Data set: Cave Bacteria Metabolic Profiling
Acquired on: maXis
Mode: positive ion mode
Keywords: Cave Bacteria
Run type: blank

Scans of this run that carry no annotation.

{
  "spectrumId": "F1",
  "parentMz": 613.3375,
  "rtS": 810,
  "peakList": [[158.0804,12.68],[172.1029,16.70],[201.1326,11.69],[218.9879,10.85],[242.8584,9.85],[245.0690,11.69],[275.1270,9.18],[285.2416,10.02],[286.0916,9.18],[310.8815,10.35],[317.0417,9.68],[363.8543,9.35],[377.3003,9.68],[388.4670,11.69],[397.4867,9.35],[399.9356,10.52],[410.8134,14.86],[451.7484,9.85],[522.4481,12.19],[552.8889,11.02],[590.4927,9.35],[613.3401,100.00]]
}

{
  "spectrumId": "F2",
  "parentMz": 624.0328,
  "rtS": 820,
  "peakList": [[477.9893,5.48],[540.0061,13.20],[558.0147,4.62],[622.0291,100.00]]
}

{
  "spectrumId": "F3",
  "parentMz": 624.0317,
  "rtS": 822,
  "peakList": [[393.9695,4.06],[477.9900,5.17],[540.0052,13.10],[558.0158,4.47],[622.0286,100.00]]
}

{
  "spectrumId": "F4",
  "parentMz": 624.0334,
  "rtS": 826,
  "peakList": [[455.9881,4.03],[477.9901,6.44],[540.0056,11.27],[558.0149,4.73],[622.0294,100.00]]
}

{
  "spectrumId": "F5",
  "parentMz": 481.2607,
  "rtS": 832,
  "peakList": [[135.0647,6.96],[160.9145,7.32],[164.9156,7.20],[194.8728,7.09],[198.8583,7.67],[205.0246,6.96],[231.0299,7.67],[262.9305,6.96],[274.1484,7.56],[291.1975,7.44],[295.0671,7.44],[304.8163,6.73],[330.9193,6.49],[346.8991,7.67],[367.0486,6.49],[369.3727,7.20],[379.1169,7.32],[395.0291,6.73],[418.1337,7.56],[459.1420,8.38],[472.9077,7.20],[481.2599,100.00]]
}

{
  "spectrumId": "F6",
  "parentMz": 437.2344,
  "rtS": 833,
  "peakList": [[105.0655,11.55],[119.0476,11.94],[144.9847,12.13],[159.0138,10.96],[196.0816,10.96],[205.9964,12.13],[208.8792,13.70],[211.0567,11.16],[227.0678,11.74],[249.1025,12.72],[268.2723,12.13],[271.1057,10.96],[276.9530,11.16],[280.0547,10.96],[284.9794,14.67],[304.9014,12.72],[327.2353,13.31],[335.9937,14.09],[356.7679,13.70],[396.9751,14.87],[435.1845,12.72],[437.2331,100.00]]
}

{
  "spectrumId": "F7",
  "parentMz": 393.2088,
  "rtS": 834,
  "peakList": [[130.8884,14.61],[139.0229,12.14],[149.0223,22.84],[198.8274,12.76],[209.1005,12.55],[219.0612,15.84],[250.9381,12.35],[259.0967,13.17],[263.0141,15.01],[276.9166,13.38],[285.1707,13.78],[309.1487,25.93],[309.1757,13.38],[311.1638,15.22],[327.1692,13.57],[331.2182,17.08],[335.1635,13.57],[345.0759,17.90],[350.2016,13.38],[369.2720,17.49],[391.3239,13.38],[393.2125,100.00]]
}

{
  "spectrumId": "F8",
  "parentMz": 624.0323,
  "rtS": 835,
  "peakList": [[477.9874,6.04],[540.0045,13.68],[558.0149,5.89],[622.0296,100.00]]
}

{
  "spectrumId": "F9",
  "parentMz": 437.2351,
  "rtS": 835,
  "peakList": [[159.0039,8.62],[163.0346,9.66],[190.9826,8.09],[247.1457,7.83],[249.1089,10.05],[261.1157,7.83],[265.0945,8.36],[279.1009,7.57],[279.1308,8.23],[280.0781,7.44],[298.8007,8.09],[302.1430,8.36],[309.9567,8.36],[313.1905,8.23],[325.1519,8.09],[355.3878,7.70],[368.0636,7.57],[369.0176,9.79],[373.8484,9.01],[396.2113,7.70],[408.1783,7.70],[437.2349,100.00]]
}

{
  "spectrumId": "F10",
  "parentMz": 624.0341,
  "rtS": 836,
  "peakList": [[477.9889,5.45],[540.0049,14.76],[558.0173,4.80],[622.0289,100.00]]
}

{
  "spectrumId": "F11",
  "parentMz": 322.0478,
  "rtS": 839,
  "peakList": [[108.0174,7.04],[183.0064,11.43],[186.0049,16.20],[198.0071,6.26],[207.0505,6.02],[215.0355,17.05],[215.9835,10.33],[216.0148,6.57],[227.9812,17.21],[229.9997,10.17],[233.0431,12.44],[245.9973,37.33],[248.0124,16.52],[260.0112,81.20],[261.0012,7.59],[278.0223,82.96],[279.0252,11.74],[290.0214,53.47],[291.0383,6.49],[308.0314,100.00],[309.0348,12.52],[322.0455,46.09]]
}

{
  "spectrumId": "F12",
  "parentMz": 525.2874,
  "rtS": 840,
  "peakList": [[105.0696,8.95],[117.0672,8.30],[158.0774,10.38],[197.1410,8.43],[212.9933,7.91],[238.1173,7.65],[249.1592,7.91],[250.1171,8.82],[252.9671,8.17],[256.9153,7.78],[262.1543,8.82],[287.9807,7.26],[307.1739,7.91],[308.3386,7.91],[318.9415,7.39],[331.2169,8.17],[360.8762,7.91],[371.2012,8.04],[395.9424,7.65],[449.4190,7.78],[495.1974,7.78],[525.2851,100.00]]
}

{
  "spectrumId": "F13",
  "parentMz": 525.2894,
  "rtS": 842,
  "peakList": [[156.0054,8.66],[186.1107,10.18],[204.0184,10.49],[230.0070,8.81],[233.0710,9.12],[255.1501,9.27],[270.1251,8.97],[280.9205,8.66],[287.0101,8.51],[287.1213,13.07],[309.0406,9.58],[327.0042,11.70],[330.8870,9.12],[337.0990,9.58],[356.2091,10.94],[369.2622,10.03],[388.3768,8.97],[389.0822,8.51],[390.0396,10.03],[391.1624,8.66],[447.0035,9.73],[525.2847,100.00]]
}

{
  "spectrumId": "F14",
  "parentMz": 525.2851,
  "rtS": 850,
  "peakList": [[111.9539,6.21],[130.0868,13.38],[140.0657,6.74],[172.0957,7.39],[186.1161,6.43],[206.9305,7.39],[215.1164,6.10],[220.9455,6.74],[241.0157,8.35],[249.1079,6.96],[284.8825,6.64],[286.1992,6.85],[300.1150,6.43],[308.0352,7.60],[311.1936,6.53],[312.1411,6.21],[323.1516,6.10],[338.8459,6.96],[352.2137,6.85],[439.1334,6.96],[476.8109,6.53],[525.2871,100.00]]
}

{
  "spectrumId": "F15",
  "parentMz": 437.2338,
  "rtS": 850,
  "peakList": [[91.0591,10.07],[108.0450,10.25],[159.9680,10.78],[170.0737,10.78],[172.0963,9.72],[182.9111,9.89],[197.0295,10.60],[204.0554,10.25],[207.0907,11.49],[231.0211,10.07],[238.8634,10.60],[244.0929,13.07],[255.0328,13.26],[256.1387,10.25],[258.9939,9.89],[264.1570,12.01],[278.0793,9.89],[293.2060,10.07],[355.0135,10.42],[370.4436,10.25],[435.2207,10.42],[437.2337,100.00]]
}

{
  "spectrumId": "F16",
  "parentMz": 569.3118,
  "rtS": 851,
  "peakList": [[47.0458,12.04],[176.0488,13.01],[210.1052,10.68],[212.0893,10.68],[236.0454,13.59],[243.9687,11.46],[255.1026,11.65],[273.1129,10.68],[292.8828,12.43],[296.9621,11.46],[300.1184,10.68],[305.0179,11.26],[315.1898,12.62],[342.1728,11.26],[345.0026,12.04],[399.2563,13.59],[409.8672,12.62],[451.1150,10.88],[487.3334,10.68],[528.0243,10.68],[567.2935,11.65],[569.3135,100.00]]
}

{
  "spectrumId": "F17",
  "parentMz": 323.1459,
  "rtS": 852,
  "peakList": [[153.9828,8.31],[183.0031,7.54],[186.0176,8.77],[201.0179,9.77],[215.0336,15.70],[215.9849,10.16],[227.9824,29.22],[229.9999,12.70],[230.9848,8.07],[233.0473,10.69],[245.9942,43.31],[248.0109,22.62],[251.1238,19.15],[260.0113,82.08],[274.7776,7.39],[276.0009,7.69],[278.0205,67.14],[279.0255,7.62],[290.0225,75.78],[308.0326,100.00],[309.0366,8.00],[323.1458,56.79]]
}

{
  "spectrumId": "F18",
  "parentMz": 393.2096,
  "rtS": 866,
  "peakList": [[95.0843,14.97],[109.0329,10.75],[118.9720,14.78],[134.0919,10.94],[147.0821,9.98],[149.0229,18.24],[150.0453,12.67],[167.0363,10.75],[171.0421,11.90],[172.0952,10.36],[173.0184,11.52],[176.0278,12.67],[211.0283,11.52],[212.0026,10.75],[249.1784,12.29],[250.0672,13.05],[280.9275,13.44],[319.1408,10.75],[323.1626,15.55],[335.2261,9.98],[336.1038,10.94],[393.2099,100.00]]
}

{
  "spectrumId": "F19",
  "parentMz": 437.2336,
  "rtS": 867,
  "peakList": [[130.0825,12.56],[157.0301,10.97],[158.0777,10.02],[165.0127,8.75],[169.1341,8.75],[172.0938,9.86],[179.0604,11.44],[201.9992,8.75],[202.1179,9.70],[206.1193,10.49],[271.0670,8.75],[280.0286,11.13],[287.8900,10.81],[299.0314,11.29],[311.0956,10.02],[352.7700,10.49],[354.2463,9.70],[355.1223,9.70],[355.1525,10.33],[391.2355,8.75],[435.2383,14.31],[437.2360,100.00]]
}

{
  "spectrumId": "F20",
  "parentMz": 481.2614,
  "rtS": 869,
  "peakList": [[104.1061,6.05],[109.1055,6.76],[138.0521,5.65],[148.9830,5.24],[158.9839,5.24],[172.0964,10.78],[188.0901,6.65],[231.1178,5.44],[254.0973,7.26],[255.2773,5.55],[256.2182,7.36],[298.9693,5.34],[321.3210,5.44],[324.9730,5.95],[352.1055,6.05],[379.1830,7.26],[421.1066,5.85],[449.7480,5.34],[463.4331,6.35],[471.1978,6.45],[479.3056,5.44],[481.2572,100.00]]
}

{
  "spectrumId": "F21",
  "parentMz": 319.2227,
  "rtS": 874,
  "peakList": [[109.0651,7.76],[149.1310,14.06],[158.0154,7.24],[164.9106,7.76],[175.1110,7.34],[183.0054,10.28],[185.0194,7.24],[197.9753,9.34],[215.0358,15.32],[215.1047,7.24],[216.0178,9.13],[227.9850,20.14],[232.9648,7.56],[245.9968,28.54],[247.1083,8.71],[248.0105,22.77],[257.1450,8.71],[260.0103,100.00],[260.9978,12.38],[278.0197,49.41],[290.0224,86.23],[308.0349,84.77]]
}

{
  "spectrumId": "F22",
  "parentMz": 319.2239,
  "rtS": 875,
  "peakList": [[154.9867,7.18],[186.0112,8.18],[197.9742,8.09],[198.1080,7.18],[201.0183,8.47],[215.0352,20.14],[215.9827,8.18],[227.9861,13.34],[230.0024,15.92],[230.9837,6.71],[233.0435,10.58],[234.0249,9.66],[245.9980,17.76],[248.0147,12.24],[260.0115,54.10],[260.9962,6.99],[264.0036,9.75],[278.0233,52.98],[290.0207,68.70],[294.0099,7.54],[308.0320,100.00],[319.2239,10.39]]
}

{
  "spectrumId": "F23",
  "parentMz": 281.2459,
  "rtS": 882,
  "peakList": [[62.0046,8.58],[95.0861,8.73],[96.0870,9.19],[101.0860,9.64],[121.0274,23.50],[129.0710,12.35],[131.0871,9.19],[149.0235,100.00],[149.0582,9.19],[150.0274,25.15],[151.1502,10.85],[159.1169,10.85],[170.0400,10.39],[174.9875,9.49],[182.9703,11.44],[185.0977,9.79],[196.0597,8.73],[203.0174,10.39],[221.1317,11.60],[225.1462,8.73],[252.2375,8.89],[279.1709,9.03]]
}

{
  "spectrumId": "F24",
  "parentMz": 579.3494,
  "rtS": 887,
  "peakList": [[140.0797,5.36],[147.1133,5.27],[158.9689,6.59],[164.9203,5.01],[172.0980,7.82],[184.8897,10.72],[185.0194,5.36],[189.0947,5.01],[231.1721,4.92],[243.0784,5.98],[250.1644,5.45],[291.0994,6.24],[305.2747,5.36],[321.2343,5.18],[341.1256,5.98],[373.2416,5.36],[387.2485,5.18],[436.2722,5.36],[469.3054,5.98],[534.3785,5.27],[576.4404,4.92],[579.3482,100.00]]
}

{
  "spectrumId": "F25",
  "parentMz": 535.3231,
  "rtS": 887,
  "peakList": [[125.0602,7.51],[139.0353,6.32],[148.9757,6.10],[158.0829,6.21],[166.1280,6.10],[170.0563,9.04],[170.0996,6.86],[172.0950,6.43],[184.8896,11.22],[196.1348,7.51],[200.0628,7.08],[218.0476,6.86],[240.7503,7.30],[269.1100,7.30],[316.2388,7.19],[332.8752,6.65],[352.1428,6.54],[414.0631,6.97],[443.3214,6.54],[449.2077,9.91],[533.3419,6.43],[535.3228,100.00]]
}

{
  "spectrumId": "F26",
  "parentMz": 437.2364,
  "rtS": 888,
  "peakList": [[101.0600,6.20],[109.1034,6.20],[138.0614,7.52],[141.0153,7.30],[158.1054,6.30],[172.0938,6.09],[184.8910,6.20],[185.1330,6.75],[185.8872,5.86],[196.0736,7.08],[231.0966,5.97],[271.0210,6.09],[277.1419,6.30],[328.2708,7.52],[331.1728,7.86],[373.1827,6.41],[376.6867,6.09],[377.1884,9.74],[394.2002,7.08],[435.2144,7.19],[435.3064,6.86],[437.2357,100.00]]
}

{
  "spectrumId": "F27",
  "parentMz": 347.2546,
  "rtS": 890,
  "peakList": [[135.1151,67.04],[136.9636,67.04],[145.0664,100.00],[148.1157,57.96],[174.0998,54.54],[197.0239,89.79],[197.0797,82.96],[220.1751,61.38],[229.9528,62.50],[259.9257,61.38],[273.2181,78.42],[279.1710,60.21],[284.1416,53.42],[288.1969,54.54],[289.1595,60.21],[305.2485,59.08],[307.2229,57.96],[307.2543,89.79],[327.1734,77.29],[343.2290,61.38],[345.2833,61.38],[347.2581,100.00]]
}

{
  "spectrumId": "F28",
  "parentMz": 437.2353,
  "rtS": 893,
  "peakList": [[109.0992,6.85],[111.1120,6.85],[113.0967,7.93],[141.9919,6.97],[149.0970,8.05],[164.9311,8.29],[185.9995,8.05],[198.0716,7.93],[245.1128,7.57],[254.1162,7.33],[254.1732,6.73],[291.2894,8.17],[294.9649,7.21],[310.1495,7.45],[363.3654,7.09],[366.1747,8.41],[373.2430,7.33],[375.2773,7.21],[385.2103,6.97],[401.8461,8.17],[435.3046,11.06],[437.2340,100.00]]
}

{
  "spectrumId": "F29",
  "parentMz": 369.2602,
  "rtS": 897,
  "peakList": [[107.0863,6.45],[119.0478,7.73],[135.0025,6.70],[135.1227,6.83],[149.0897,8.12],[156.0154,8.76],[184.8837,12.50],[190.9251,9.15],[192.1796,7.34],[213.1298,8.50],[226.1375,10.69],[230.9818,6.83],[253.8818,7.60],[272.1873,7.21],[287.2898,8.25],[307.2612,8.64],[307.2856,7.34],[308.0282,7.34],[327.2346,6.83],[329.2548,11.08],[367.0616,7.73],[369.2596,100.00]]
}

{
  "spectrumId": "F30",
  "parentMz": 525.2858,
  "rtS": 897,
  "peakList": [[109.1013,7.26],[137.1032,8.13],[148.9781,7.26],[150.0938,10.22],[156.1346,8.37],[172.0952,8.87],[184.8895,11.08],[191.1394,6.65],[226.0688,7.14],[252.8767,9.48],[297.0854,7.02],[321.1287,7.76],[342.2610,7.26],[357.1628,6.65],[423.3736,7.39],[461.4155,7.14],[463.3433,7.14],[481.3951,6.77],[485.1855,8.25],[500.3066,6.77],[522.6005,9.61],[525.2861,100.00]]
}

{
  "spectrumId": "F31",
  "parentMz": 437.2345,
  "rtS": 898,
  "peakList": [[97.0639,7.18],[109.0972,6.36],[134.9633,7.79],[146.0664,6.05],[147.1158,6.05],[168.9247,6.98],[184.8889,12.51],[185.8901,7.28],[186.1107,6.46],[197.0685,6.05],[201.1581,5.85],[213.0486,6.26],[253.8691,6.56],[270.8280,6.26],[271.9775,5.64],[272.9782,5.85],[333.2380,7.07],[349.2579,6.05],[352.1391,5.74],[419.4033,6.98],[434.3604,6.46],[437.2357,100.00]]
}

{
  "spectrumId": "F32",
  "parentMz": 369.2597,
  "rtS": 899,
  "peakList": [[93.0694,19.25],[107.0822,12.39],[123.0808,13.94],[146.1001,14.60],[149.1310,19.03],[150.8620,14.60],[162.9916,11.72],[164.1483,14.82],[178.1651,12.17],[183.1693,15.04],[184.8881,47.12],[186.1053,13.94],[188.9745,13.50],[193.1951,11.94],[203.0883,13.27],[208.2164,11.94],[228.0967,13.72],[247.1459,15.27],[280.2015,12.83],[308.1329,12.61],[367.2597,13.27],[369.2615,100.00]]
}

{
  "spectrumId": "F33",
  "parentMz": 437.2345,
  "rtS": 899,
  "peakList": [[114.0904,5.32],[128.9536,5.78],[133.0923,6.60],[134.0987,5.41],[142.9957,5.69],[143.0813,4.95],[151.0706,5.32],[184.8880,13.49],[185.8848,5.41],[199.0267,4.86],[231.0936,6.60],[252.8725,6.42],[279.8323,4.86],[281.1506,5.32],[289.1730,4.95],[356.8548,5.51],[368.1860,5.04],[370.2791,5.32],[393.1828,4.95],[409.3604,4.95],[421.2332,5.14],[437.2346,100.00]]
}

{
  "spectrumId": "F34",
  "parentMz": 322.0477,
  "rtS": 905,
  "peakList": [[167.0177,5.14],[183.0077,7.53],[197.9733,5.10],[201.0160,6.07],[215.0331,16.67],[215.9830,11.05],[216.0170,5.14],[227.9857,15.10],[229.9988,13.60],[233.0456,10.16],[245.9942,32.20],[248.0103,17.97],[260.0115,68.95],[261.0000,7.04],[276.0053,6.23],[278.0215,65.87],[279.0249,6.60],[290.0217,59.72],[291.0257,5.22],[308.0318,100.00],[309.0369,8.94],[322.0469,48.36]]
}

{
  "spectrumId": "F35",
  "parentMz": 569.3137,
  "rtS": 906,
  "peakList": [[142.0819,7.91],[148.9780,7.64],[158.9650,20.46],[162.9984,7.50],[184.8852,15.42],[186.0211,9.55],[208.9052,7.91],[226.9493,24.83],[226.9901,14.05],[235.0172,7.50],[256.9185,8.32],[279.1940,9.96],[287.1414,8.46],[313.0793,9.28],[315.1544,9.00],[341.0961,7.91],[341.2062,8.05],[364.8938,8.32],[373.2768,7.64],[407.7368,8.32],[429.4030,7.91],[569.3121,100.00]]
}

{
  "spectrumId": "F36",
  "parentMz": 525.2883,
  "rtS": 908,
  "peakList": [[120.9880,8.30],[172.0977,11.40],[184.8922,8.58],[184.9220,8.58],[200.0936,8.30],[207.2106,8.44],[252.8764,15.47],[257.9901,9.00],[288.9428,9.28],[301.1368,8.44],[321.8305,8.72],[325.2594,9.14],[336.0412,8.72],[341.2024,8.86],[379.1788,8.44],[397.1971,9.84],[477.4357,8.44],[502.3267,8.86],[522.5924,12.10],[522.6885,10.83],[523.2768,18.01],[525.2875,100.00]]
}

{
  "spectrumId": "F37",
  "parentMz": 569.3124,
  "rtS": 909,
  "peakList": [[153.0893,11.86],[157.1021,14.62],[158.9611,11.27],[159.9729,14.23],[162.9939,22.33],[184.8904,19.76],[196.0734,12.26],[226.9471,36.16],[270.9259,13.64],[284.2988,13.24],[285.2984,12.26],[295.0227,12.65],[310.3208,12.65],[310.8357,11.27],[399.2876,12.65],[433.0559,13.64],[456.1866,11.27],[485.0887,15.01],[529.4498,13.83],[567.3021,19.76],[567.6575,11.46],[569.3149,100.00]]
}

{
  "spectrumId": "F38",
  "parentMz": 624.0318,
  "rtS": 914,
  "peakList": [[455.9886,4.23],[475.9944,5.26],[477.9878,7.65],[540.0040,18.95],[558.0173,8.48],[622.0287,100.00]]
}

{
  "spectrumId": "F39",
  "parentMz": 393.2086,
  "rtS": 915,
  "peakList": [[59.0417,10.52],[135.0071,12.41],[145.0400,11.21],[146.0880,12.07],[149.0195,30.18],[154.9742,10.52],[170.9999,10.35],[171.0368,11.04],[172.0965,21.73],[173.0089,17.93],[174.9871,15.34],[179.0390,10.35],[184.8886,12.59],[185.0681,10.69],[186.1487,10.35],[207.0706,12.59],[242.0474,11.04],[254.1035,11.21],[281.2038,10.52],[379.3262,11.38],[391.1978,16.55],[393.2075,100.00]]
}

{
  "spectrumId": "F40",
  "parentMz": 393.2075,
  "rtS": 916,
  "peakList": [[121.0318,6.95],[122.9904,7.06],[149.0232,14.23],[156.9810,6.71],[159.9957,6.13],[167.0430,6.37],[168.0860,7.64],[172.0418,6.83],[173.0130,7.76],[174.9927,6.60],[184.8978,14.93],[189.0100,6.13],[194.0774,6.37],[199.0307,6.25],[259.1795,7.06],[263.0500,6.37],[294.2826,7.41],[310.1845,6.13],[333.1255,6.83],[350.8571,7.06],[391.2616,6.83],[393.2062,100.00]]
}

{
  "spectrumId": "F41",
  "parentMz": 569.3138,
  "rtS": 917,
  "peakList": [[113.1285,10.16],[122.8824,12.61],[137.1381,10.16],[146.0688,9.63],[151.0060,9.28],[158.9571,18.91],[172.0934,10.16],[184.8883,12.78],[229.9709,9.63],[230.1548,9.11],[242.8485,15.76],[264.1861,9.99],[337.1101,11.04],[386.3153,11.56],[423.1037,9.11],[438.2300,10.86],[442.9281,10.68],[453.2750,10.16],[475.4533,9.81],[520.3966,11.56],[524.1807,9.45],[569.3149,100.00]]
}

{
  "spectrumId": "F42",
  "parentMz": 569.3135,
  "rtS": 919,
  "peakList": [[158.9614,8.51],[176.0936,9.25],[184.8869,8.07],[203.0656,9.11],[226.9527,8.22],[240.0785,9.25],[249.0872,9.99],[255.1026,9.25],[284.8221,8.51],[304.8860,7.93],[307.8573,8.51],[311.3023,9.99],[313.0127,9.99],[331.9330,9.69],[337.2415,8.51],[358.7800,7.93],[359.7897,8.51],[408.1426,9.99],[437.3026,9.99],[440.1880,8.07],[468.3028,10.28],[569.3133,100.00]]
}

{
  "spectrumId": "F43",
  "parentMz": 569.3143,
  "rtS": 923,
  "peakList": [[95.0145,5.86],[175.0297,6.09],[175.0955,6.91],[181.8429,5.86],[184.8842,5.86],[200.9525,7.03],[226.9556,6.09],[232.8893,6.09],[232.9135,7.50],[236.9012,5.86],[242.8463,9.25],[278.9421,7.50],[318.8995,6.09],[344.2391,6.56],[346.9478,6.44],[394.7574,6.91],[441.0939,6.79],[468.7722,6.79],[485.0328,6.32],[521.3680,6.09],[567.4077,5.97],[569.3121,100.00]]
}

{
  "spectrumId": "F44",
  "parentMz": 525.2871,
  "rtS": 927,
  "peakList": [[147.0435,6.37],[163.0051,5.39],[173.0602,4.94],[173.9924,5.57],[181.0556,5.29],[210.1052,5.39],[249.8691,5.39],[252.8757,5.12],[274.9510,5.39],[275.0514,5.83],[286.9767,5.12],[298.7770,5.21],[307.2335,5.47],[320.1571,5.39],[381.3229,5.57],[384.7581,5.29],[394.7018,6.29],[438.8546,5.21],[468.1266,5.12],[523.3123,6.64],[523.5850,5.57],[525.2864,100.00]]
}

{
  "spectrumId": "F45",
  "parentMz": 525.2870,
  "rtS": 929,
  "peakList": [[133.0030,5.96],[143.0005,6.35],[151.9431,5.38],[192.0227,5.28],[199.0324,5.38],[201.0060,6.74],[218.8910,5.77],[255.0932,5.18],[263.0824,6.74],[268.9146,5.18],[297.8432,8.40],[330.9994,6.55],[335.2515,5.87],[387.0777,6.55],[392.9977,6.55],[421.1599,5.38],[425.0934,6.16],[433.2924,5.77],[461.8134,5.77],[477.8274,5.96],[482.6583,6.35],[525.2875,100.00]]
}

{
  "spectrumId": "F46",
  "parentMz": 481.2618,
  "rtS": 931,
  "peakList": [[127.0085,5.70],[161.0232,5.51],[167.0902,5.98],[172.0945,13.45],[175.8970,6.17],[191.1037,5.42],[244.2980,5.70],[250.8598,5.51],[254.1036,5.80],[254.9821,6.17],[269.1950,7.10],[274.7976,6.63],[304.7785,5.80],[328.8727,6.63],[329.9117,6.08],[347.7737,5.89],[374.0065,5.51],[390.1969,5.51],[400.8547,5.80],[439.7796,6.73],[460.0120,7.20],[481.2615,100.00]]
}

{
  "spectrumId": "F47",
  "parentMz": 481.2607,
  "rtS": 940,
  "peakList": [[123.0786,7.93],[135.9952,6.98],[139.9866,7.69],[158.0745,7.22],[161.9679,9.23],[164.0184,7.69],[172.0976,19.29],[236.8860,7.34],[246.8658,7.22],[248.8645,7.34],[254.1018,10.06],[264.8682,7.10],[273.0768,8.76],[284.7785,7.46],[301.8220,7.81],[346.7363,7.22],[350.8683,11.00],[352.1540,9.35],[354.8187,7.10],[445.8278,7.81],[459.1284,7.34],[481.2610,100.00]]
}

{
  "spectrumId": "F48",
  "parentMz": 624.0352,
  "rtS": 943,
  "peakList": [[393.9676,5.04],[475.9923,4.79],[477.9895,4.33],[540.0056,13.11],[558.0154,4.77],[622.0289,100.00]]
}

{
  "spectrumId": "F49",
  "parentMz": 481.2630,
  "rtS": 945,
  "peakList": [[160.0007,7.44],[167.0002,8.73],[232.9305,10.27],[253.0684,8.26],[255.8906,8.26],[256.0750,7.91],[259.0355,11.22],[264.9523,7.91],[270.9138,7.79],[319.3039,8.15],[324.0348,8.15],[328.8928,8.15],[333.9932,8.73],[357.0688,8.26],[397.1579,8.50],[399.8045,7.56],[419.8145,8.03],[432.1964,7.79],[441.1727,7.56],[466.0085,10.03],[471.0126,8.38],[481.2626,100.00]]
}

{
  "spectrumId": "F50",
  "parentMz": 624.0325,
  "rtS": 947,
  "peakList": [[477.9879,5.08],[540.0053,13.00],[622.0290,100.00]]
}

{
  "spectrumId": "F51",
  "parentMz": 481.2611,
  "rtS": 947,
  "peakList": [[98.9727,8.43],[174.8954,7.14],[175.0058,8.31],[182.8950,8.20],[186.1134,8.90],[201.0904,7.61],[234.9533,7.26],[260.8976,9.13],[261.0707,8.67],[264.0762,7.61],[283.0034,9.13],[298.9384,8.08],[299.8808,7.61],[312.9880,7.38],[347.8180,8.08],[354.7962,7.97],[355.0883,7.26],[371.3738,8.20],[390.9864,7.73],[412.9394,8.78],[419.1143,10.19],[481.2613,100.00]]
}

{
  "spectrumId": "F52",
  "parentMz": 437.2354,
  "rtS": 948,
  "peakList": [[144.9227,10.51],[157.0300,9.03],[159.0030,9.16],[172.0991,9.16],[211.9098,9.57],[214.9205,10.24],[232.9334,12.13],[250.9038,8.76],[259.2338,10.38],[271.8299,9.30],[282.8830,12.40],[285.7353,10.38],[309.2225,9.97],[309.8310,9.84],[325.3672,9.16],[338.7946,13.75],[348.1999,11.59],[348.8159,9.16],[390.1535,8.89],[401.0682,9.44],[401.8501,11.99],[437.2371,100.00]]
}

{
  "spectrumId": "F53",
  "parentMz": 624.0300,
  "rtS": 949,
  "peakList": [[393.9711,4.15],[475.9933,4.57],[477.9876,5.99],[540.0052,15.50],[558.0167,6.22],[622.0289,100.00]]
}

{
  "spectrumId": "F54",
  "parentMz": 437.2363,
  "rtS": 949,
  "peakList": [[67.0691,9.49],[117.0758,10.06],[127.0084,9.20],[172.0960,9.91],[174.8612,9.63],[209.0001,11.05],[232.9225,13.75],[251.8650,9.91],[278.9251,9.20],[327.2271,13.04],[328.8941,10.34],[331.3283,9.35],[343.8398,10.77],[345.2351,13.60],[347.7734,9.77],[354.9010,9.06],[359.8877,10.34],[382.8691,9.49],[385.7722,9.91],[400.3173,9.77],[417.8048,11.61],[437.2358,100.00]]
}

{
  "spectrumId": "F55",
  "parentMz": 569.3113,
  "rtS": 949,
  "peakList": [[159.9629,14.12],[162.9991,12.24],[180.8950,13.18],[200.1978,12.24],[232.9184,12.24],[251.0832,15.44],[254.9311,12.43],[271.1454,13.75],[275.0775,12.81],[288.9194,17.52],[327.2199,12.81],[373.8986,12.99],[421.8560,16.00],[457.1426,13.75],[459.1764,12.43],[467.8209,15.44],[469.9085,12.05],[480.7732,12.24],[480.9432,12.43],[484.8614,12.81],[505.0975,13.56],[569.3126,100.00]]
}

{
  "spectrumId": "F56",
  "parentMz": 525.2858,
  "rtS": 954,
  "peakList": [[133.0487,7.59],[158.9248,7.09],[172.0965,12.49],[214.9162,9.99],[214.9648,8.29],[242.9266,6.79],[275.9519,7.39],[288.8890,6.99],[293.9314,6.99],[313.2061,18.79],[344.9102,6.79],[349.9975,7.99],[354.9085,8.19],[373.8717,8.19],[376.4398,6.79],[390.8134,7.59],[395.9268,7.99],[400.3052,7.59],[426.8120,7.50],[435.1187,7.09],[523.2778,12.59],[525.2855,100.00]]
}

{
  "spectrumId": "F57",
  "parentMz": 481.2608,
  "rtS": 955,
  "peakList": [[158.0754,10.28],[174.8954,9.66],[192.9106,9.66],[198.9398,10.58],[214.9185,12.88],[230.8884,10.13],[232.9280,10.89],[242.9142,11.35],[248.8959,13.95],[305.3651,9.81],[306.9825,9.81],[348.7380,10.13],[372.8041,11.04],[373.2955,12.57],[374.7563,9.81],[383.3672,10.89],[383.7682,10.28],[393.2970,10.43],[435.8406,10.13],[442.8277,10.13],[473.8510,9.97],[481.2628,100.00]]
}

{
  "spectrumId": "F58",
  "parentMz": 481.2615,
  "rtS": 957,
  "peakList": [[132.9272,8.28],[186.9143,11.08],[188.0765,7.59],[201.8620,7.47],[214.9211,8.17],[232.9277,7.70],[240.0771,10.03],[250.9374,9.92],[276.8409,8.05],[338.2826,8.64],[342.8718,8.05],[347.8550,7.93],[350.8645,8.40],[364.0326,8.40],[371.8375,8.28],[375.8037,7.82],[408.0140,8.75],[430.6810,8.75],[441.1352,9.69],[444.9132,8.17],[455.1898,7.70],[481.2609,100.00]]
}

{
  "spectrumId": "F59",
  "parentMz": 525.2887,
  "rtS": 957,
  "peakList": [[109.0972,7.34],[192.9147,7.34],[214.9153,16.61],[230.8866,7.87],[230.9335,7.45],[235.0051,7.66],[245.9629,11.65],[289.0884,11.98],[296.2534,8.84],[301.1179,7.34],[400.3691,8.42],[428.8020,8.31],[442.1335,15.21],[443.1600,7.34],[445.3158,7.34],[445.8067,7.87],[446.4071,8.95],[450.7646,9.92],[454.4437,8.31],[475.4836,7.77],[480.3332,7.34],[525.2894,100.00]]
}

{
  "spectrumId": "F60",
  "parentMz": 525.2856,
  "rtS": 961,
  "peakList": [[160.9902,9.03],[214.9196,8.01],[248.9007,10.43],[258.8433,12.60],[284.9158,8.27],[289.8285,8.14],[302.8183,7.89],[318.9130,8.53],[348.3183,8.91],[361.7829,9.03],[392.7748,9.67],[400.2812,11.32],[410.8090,8.27],[410.8533,8.78],[438.7540,7.89],[441.1329,10.69],[445.8609,8.14],[459.1324,9.03],[465.4332,7.89],[468.3194,8.65],[503.4009,8.91],[525.2876,100.00]]
}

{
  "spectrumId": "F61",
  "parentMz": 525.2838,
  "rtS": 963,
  "peakList": [[156.8905,13.38],[204.9327,10.83],[229.8984,9.92],[238.8448,10.08],[240.8520,10.68],[241.2069,9.92],[303.9771,11.13],[316.0655,16.54],[321.1712,16.09],[331.2133,10.22],[335.0000,11.58],[339.1861,9.63],[399.3354,10.98],[399.7368,12.63],[401.9375,9.63],[412.3214,10.83],[433.2823,9.77],[451.7820,10.98],[452.8135,10.08],[459.1295,15.19],[500.9067,10.68],[525.2849,100.00]]
}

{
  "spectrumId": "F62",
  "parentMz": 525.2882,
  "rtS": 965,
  "peakList": [[140.9090,9.73],[191.0101,9.88],[214.9183,21.56],[229.8954,9.73],[230.8941,12.57],[230.9152,10.33],[232.9241,14.67],[289.0443,9.58],[291.0857,11.83],[323.8557,11.08],[342.9489,10.03],[363.7897,10.93],[376.3625,10.18],[379.2719,9.73],[380.9538,10.33],[395.9978,10.48],[399.8560,10.18],[441.1234,11.98],[441.7154,11.38],[466.2614,10.33],[520.6003,12.13],[525.2885,100.00]]
}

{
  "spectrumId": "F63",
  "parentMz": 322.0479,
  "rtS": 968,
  "peakList": [[138.8285,7.17],[140.0044,7.17],[167.0096,7.95],[183.0173,7.51],[184.8599,7.43],[186.0070,13.56],[215.0370,13.82],[216.0384,7.95],[219.8977,10.10],[227.9858,14.69],[229.9996,15.62],[233.0459,13.29],[245.9936,20.73],[248.0131,13.39],[260.0112,85.99],[261.0020,14.07],[278.0217,84.81],[290.0199,79.98],[292.0225,8.29],[308.0311,100.00],[309.0328,9.07],[322.0465,53.03]]
}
